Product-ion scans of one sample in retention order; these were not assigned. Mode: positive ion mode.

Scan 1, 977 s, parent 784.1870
768.7206 (531), 766.7188 (510), 763.7039 (425), 755.4918 (510), 711.6728 (531), 701.1281 (467), 697.9685 (914), 686.7963 (999), 684.6909 (404), 592.9454 (404), 526.3185 (446), 495.4046 (659), 454.9831 (425), 385.3062 (383), 342.8624 (383), 233.1803 (383), 179.0542 (383), 155.1066 (446), 153.1286 (637), 145.1069 (553), 144.0767 (467), 140.0716 (531), 116.0929 (510), 74.0921 (425)

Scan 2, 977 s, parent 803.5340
803.5425 (999), 798.5103 (80), 744.7635 (65), 730.5935 (55), 730.4374 (60), 626.9594 (130), 622.0185 (72), 599.9774 (43), 596.8967 (60), 595.8749 (43), 568.9857 (55), 515.8947 (68), 498.1593 (43), 487.1064 (43), 465.1770 (48), 448.2785 (48), 442.3426 (43), 421.2342 (43), 291.2113 (58), 91.9750 (48)

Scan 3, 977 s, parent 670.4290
670.4366 (999), 668.0574 (72), 630.9788 (63), 629.9454 (87), 611.1749 (52), 598.3514 (52), 573.5535 (61), 553.3604 (52), 488.8180 (139), 482.4587 (55), 433.0456 (52), 351.2195 (52), 154.9648 (52)

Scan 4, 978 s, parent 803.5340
789.4515 (666), 759.8159 (932), 753.5048 (633), 743.5059 (799), 720.3490 (699), 680.4305 (766), 645.2013 (699), 633.3267 (999), 628.9020 (699), 583.4001 (866), 553.1036 (633), 537.1744 (599), 519.3433 (599), 505.3322 (832), 449.3590 (666), 303.0560 (599), 291.2194 (699), 233.1720 (666)

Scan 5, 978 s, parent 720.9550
720.9647 (834), 707.4775 (648), 635.3257 (675), 620.4643 (513), 617.5205 (486), 615.6830 (621), 614.4127 (999), 592.2305 (648), 555.3685 (675), 287.1663 (594), 278.1966 (810), 229.2118 (513), 164.9214 (810), 80.9490 (864)

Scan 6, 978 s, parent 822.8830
807.7212 (257), 806.6827 (999), 803.9471 (314), 789.5303 (343), 666.4576 (557), 635.4560 (271), 541.3802 (699), 508.4008 (328), 400.7676 (257), 367.3336 (400), 363.8626 (343), 327.2932 (257), 311.2961 (300), 300.3004 (285), 283.2730 (257), 175.1368 (400)

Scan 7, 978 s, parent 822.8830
763.7853 (500), 713.9154 (500), 635.4565 (999), 632.4971 (450), 612.9160 (450), 567.4750 (699), 518.3313 (599), 431.2818 (649), 392.1934 (574), 347.1744 (450), 125.1370 (500), 118.0924 (549)

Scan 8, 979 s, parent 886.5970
886.5908 (999), 883.9650 (99), 883.0790 (94), 843.4821 (135), 839.5628 (109), 803.4217 (114), 752.1825 (161), 751.0907 (161), 671.6984 (271), 647.4650 (172), 573.4095 (250), 489.1307 (125), 289.1794 (109), 265.2306 (99), 173.1057 (114)

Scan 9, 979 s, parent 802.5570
802.5533 (999), 786.7491 (295), 761.6387 (204), 725.4840 (318), 720.9413 (250), 621.4165 (272), 607.2024 (204), 553.3158 (216), 525.8445 (204), 518.1055 (261), 507.0147 (204), 481.1887 (284), 465.2841 (204), 449.0000 (216), 339.3374 (375), 291.2774 (477), 233.1013 (284)

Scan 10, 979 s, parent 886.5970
886.5950 (999), 874.7913 (45), 854.0293 (47), 819.6039 (47), 707.4576 (47), 669.9395 (42), 630.4485 (57), 571.3646 (78), 565.0869 (45), 427.9158 (82), 316.9773 (42), 302.2148 (87), 211.1113 (59), 69.0465 (49)

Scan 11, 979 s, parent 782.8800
774.2338 (656), 765.5399 (268), 764.5026 (283), 757.4998 (268), 747.5791 (388), 695.9542 (686), 694.2499 (313), 575.7579 (999), 530.5436 (313), 517.8396 (507), 509.9269 (492), 483.3714 (283), 429.9839 (462), 351.7355 (298), 338.7969 (343), 236.1637 (432)

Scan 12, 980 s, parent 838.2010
838.2135 (999), 824.9764 (16), 823.4666 (18), 818.2392 (18), 802.6328 (19), 786.9024 (17), 770.5503 (15), 753.5633 (14), 752.9944 (22), 707.4531 (18), 705.4652 (22), 654.4620 (15), 636.2454 (18), 584.0845 (16), 458.9073 (18), 444.2115 (16), 356.0784 (61), 355.0759 (50), 353.2393 (21), 341.7826 (20), 262.1595 (30), 183.1272 (14), 177.1465 (14), 157.1261 (17)

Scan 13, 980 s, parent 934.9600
894.6646 (999), 889.6096 (409), 720.9103 (500), 603.8826 (636), 544.4799 (658), 516.3482 (522), 440.3097 (704)

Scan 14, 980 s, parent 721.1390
707.4557 (402), 693.8081 (337), 693.3242 (259), 685.5924 (233), 680.9486 (246), 524.2225 (402), 503.9433 (376), 495.9309 (999), 483.9029 (246), 401.1834 (428), 349.1221 (259)

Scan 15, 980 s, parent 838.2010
838.1889 (999), 832.1495 (23), 792.2480 (22), 770.6948 (23), 766.7426 (71), 763.6431 (25), 752.5171 (21), 667.5814 (29), 639.0616 (21), 581.1253 (26), 507.1133 (39), 506.0864 (23), 498.3102 (23), 460.2873 (23), 433.0963 (26), 427.0916 (20), 360.0808 (34), 359.0764 (65), 359.0590 (37), 282.0702 (121), 273.1855 (20), 266.0290 (30), 233.1804 (20), 223.0770 (21), 149.0618 (24)

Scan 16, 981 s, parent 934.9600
934.9629 (999), 871.8015 (107), 855.6071 (107), 744.8032 (102), 677.1624 (118), 646.2792 (182), 630.3551 (107), 437.1302 (123), 316.1227 (139)

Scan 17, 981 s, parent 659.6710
659.6779 (999), 646.8336 (155), 632.3910 (80), 620.0753 (268), 614.2823 (92), 388.2356 (75), 283.2538 (88), 265.2119 (75), 246.1959 (84), 237.1221 (88)

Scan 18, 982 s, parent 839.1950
839.1917 (999), 822.6985 (16), 818.1985 (14), 812.5801 (20), 789.8616 (21), 783.9565 (16), 779.6668 (40), 762.2703 (19), 719.4693 (14), 543.1307 (35), 503.3118 (15), 461.3794 (17), 393.0490 (15), 376.4382 (17), 360.0701 (19), 343.0242 (14), 311.9320 (14), 311.2225 (19), 284.0519 (17), 283.0460 (14), 175.1318 (14), 136.1305 (21), 59.0485 (17)

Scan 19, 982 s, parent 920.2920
920.2856 (999), 903.2437 (71), 847.0844 (95), 837.2079 (95), 809.3601 (88), 785.9291 (61), 473.8222 (85), 369.1221 (88), 90.9810 (68)

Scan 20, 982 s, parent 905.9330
905.9424 (999), 886.9033 (51), 872.1326 (82), 864.9039 (36), 847.2438 (40), 844.7482 (49), 784.5302 (33), 781.5912 (36), 769.4930 (33), 695.0289 (36), 649.0108 (74), 503.1159 (33), 490.0685 (47), 429.0779 (82), 356.0753 (33), 355.0742 (141), 342.0186 (78), 301.1851 (40), 281.0609 (34), 281.0490 (36), 221.0900 (44), 187.1079 (33)

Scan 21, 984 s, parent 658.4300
656.0880 (692), 641.5965 (692), 616.0593 (730), 610.5196 (807), 590.4730 (768), 540.3569 (961), 482.3003 (807), 460.2766 (845), 419.2734 (922), 327.2244 (999), 307.1494 (922), 305.1350 (692), 99.0818 (807)

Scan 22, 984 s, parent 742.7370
725.8990 (328), 716.4695 (437), 715.4471 (999), 700.6583 (827), 697.3967 (421), 687.9491 (343), 661.0010 (328), 658.2559 (281), 617.2769 (281), 579.5242 (281), 577.3821 (281), 479.1451 (702), 459.1813 (312), 458.9583 (328), 307.2175 (297)

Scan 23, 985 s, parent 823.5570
823.5674 (999), 817.8768 (54), 802.5506 (52), 781.9846 (47), 748.4174 (47), 733.2290 (54), 536.4582 (63), 493.0824 (47), 441.2218 (54), 432.2578 (56), 369.7036 (56)

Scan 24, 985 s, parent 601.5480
560.6602 (388), 560.5318 (653), 541.5621 (367), 435.9046 (469), 391.2849 (408), 368.9480 (367), 304.0711 (714), 292.9248 (428), 261.1036 (999), 193.0029 (367), 191.0298 (510), 158.9581 (408)

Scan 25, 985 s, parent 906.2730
906.2771 (999), 839.1802 (74), 792.5544 (59), 773.7659 (190), 770.2081 (53), 765.5353 (74), 764.7058 (92), 758.4984 (113), 736.7186 (65), 712.8770 (53), 707.3447 (53), 612.9265 (53), 569.9304 (53), 433.2936 (110), 430.0834 (62), 430.0444 (107), 429.1009 (53), 355.0724 (199), 341.0193 (59), 326.9655 (74), 325.0199 (53), 221.0850 (139), 137.0580 (71)

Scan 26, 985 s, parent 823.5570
823.5548 (999), 808.2217 (31), 806.2473 (43), 801.9992 (54), 785.4868 (41), 777.4046 (77), 728.9600 (44), 700.9086 (34), 679.4375 (43), 669.3542 (32), 600.7749 (46), 596.4669 (39), 596.1622 (34), 553.2813 (37), 522.4080 (44), 409.2457 (36), 143.0092 (36), 85.1019 (46)

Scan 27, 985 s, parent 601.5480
539.2899 (999), 526.3204 (461), 509.3475 (487), 380.7855 (538), 261.9236 (461), 177.1098 (640)

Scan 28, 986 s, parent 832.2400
832.2455 (127), 503.1111 (72), 429.0903 (54), 415.0454 (51), 356.0699 (115), 355.0716 (999), 281.0639 (64), 281.0498 (206), 221.0833 (99)

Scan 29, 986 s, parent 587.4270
539.3448 (132), 475.3269 (132), 408.3822 (125), 406.9979 (198), 311.1194 (185), 282.1891 (185), 281.2068 (158), 281.1828 (999), 247.0826 (132), 225.1245 (251), 211.1171 (291), 211.1007 (165), 83.0809 (165)

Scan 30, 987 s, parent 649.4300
649.4382 (999), 609.3923 (74), 436.1026 (53), 404.9952 (159), 370.0505 (62), 259.1267 (100)

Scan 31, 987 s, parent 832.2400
832.2425 (131), 503.1111 (117), 429.0887 (118), 415.0492 (34), 356.0726 (208), 355.0714 (999), 341.0198 (47), 295.1032 (77), 281.0513 (307), 221.0955 (95), 221.0822 (117), 207.0371 (31)

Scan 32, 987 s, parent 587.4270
423.9395 (117), 385.2339 (58), 359.0050 (62), 285.0205 (123), 283.0247 (78), 281.1943 (999), 246.9605 (65), 245.0650 (58), 231.0598 (68), 225.1306 (65), 212.1195 (204), 211.1124 (624), 83.0872 (195)

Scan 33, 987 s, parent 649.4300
634.4183 (807), 630.0133 (846), 609.3328 (769), 550.5645 (999), 533.5184 (730), 264.2701 (769), 222.9059 (807)

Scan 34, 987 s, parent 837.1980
837.1968 (999), 821.7768 (8), 820.7864 (9), 814.7830 (18), 810.5880 (18), 768.8450 (9), 767.7692 (14), 754.9830 (9), 687.4562 (7), 628.2988 (8), 596.8796 (10), 583.1203 (10), 535.9788 (7), 534.2015 (12), 521.3886 (9), 499.2986 (7), 483.8094 (11), 430.0840 (9), 420.0179 (9), 399.3759 (8), 390.0061 (8), 382.1624 (15), 377.2777 (9), 372.1282 (7), 360.0531 (11), 359.0630 (18), 357.0928 (9), 357.0720 (12), 356.0816 (35), 356.0582 (8), 282.0558 (16), 224.0968 (8), 223.0678 (7), 222.0840 (10), 123.0906 (9), 106.9565 (8)

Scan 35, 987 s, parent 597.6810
381.1177 (585), 299.2405 (463), 286.9016 (512), 277.1230 (999), 241.0480 (487), 239.0595 (439), 239.0337 (536), 177.1131 (463), 135.1160 (487), 133.0788 (439), 90.9769 (487)

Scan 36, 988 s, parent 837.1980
837.1967 (999), 829.2527 (12), 822.3191 (9), 815.7806 (7), 739.6231 (8), 694.9668 (7), 580.1018 (13), 562.8553 (8), 547.1431 (18), 524.4288 (9), 518.2209 (12), 360.0752 (11), 359.0700 (23), 358.0782 (25), 358.0658 (21), 357.0811 (9), 355.0811 (21), 311.8268 (10), 300.9980 (9), 297.1008 (8), 283.0598 (8), 283.0474 (15), 254.9432 (8), 223.0881 (14), 223.0760 (9), 216.9183 (9), 209.0228 (12), 139.1453 (8), 99.0839 (9)

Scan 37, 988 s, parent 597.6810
584.7522 (828), 552.3281 (514), 532.7101 (999), 515.9462 (571), 320.0235 (828), 284.9203 (628), 242.2014 (514), 224.9235 (542), 211.0924 (656), 175.0616 (628)

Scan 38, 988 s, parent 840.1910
840.2005 (999), 829.3518 (54), 795.4882 (25), 785.5427 (33), 776.4809 (30), 754.2303 (30), 752.5756 (46), 751.9777 (25), 731.4843 (52), 723.4610 (23), 691.9053 (23), 659.6756 (41), 643.2771 (25), 637.0174 (25), 622.1102 (26), 469.1823 (25), 468.1218 (43), 431.8942 (23), 415.9391 (28), 362.9218 (32), 335.8871 (22), 75.0977 (25)

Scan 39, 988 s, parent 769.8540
769.8453 (999), 673.6210 (64), 669.6421 (80), 639.2305 (166), 638.1747 (131), 554.3693 (64), 542.0005 (105), 498.5141 (70), 496.4867 (73), 496.4364 (67), 485.9955 (131), 463.9453 (67), 430.9105 (169), 424.0051 (64), 413.9860 (73), 405.2050 (61), 403.1892 (73), 397.2223 (86), 396.0184 (67), 362.9258 (265), 302.2091 (57), 226.9321 (86), 136.0080 (67), 115.0839 (99)

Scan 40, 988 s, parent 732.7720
715.1547 (674), 705.4036 (474), 582.5566 (999), 572.9498 (749), 565.1461 (599), 494.9423 (474), 485.0136 (450), 477.3014 (624), 461.8659 (450), 460.9171 (575), 444.9802 (599), 444.8415 (500), 433.0601 (674), 387.0406 (450), 376.1300 (649), 367.0119 (500), 325.0104 (500), 137.1387 (549), 100.1088 (749)

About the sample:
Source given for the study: cover crops
Preparation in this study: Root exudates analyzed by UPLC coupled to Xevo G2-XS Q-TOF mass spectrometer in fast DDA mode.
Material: root exudate
Study: CoverCrop RootExudates LCMS/MS DDA
Accession: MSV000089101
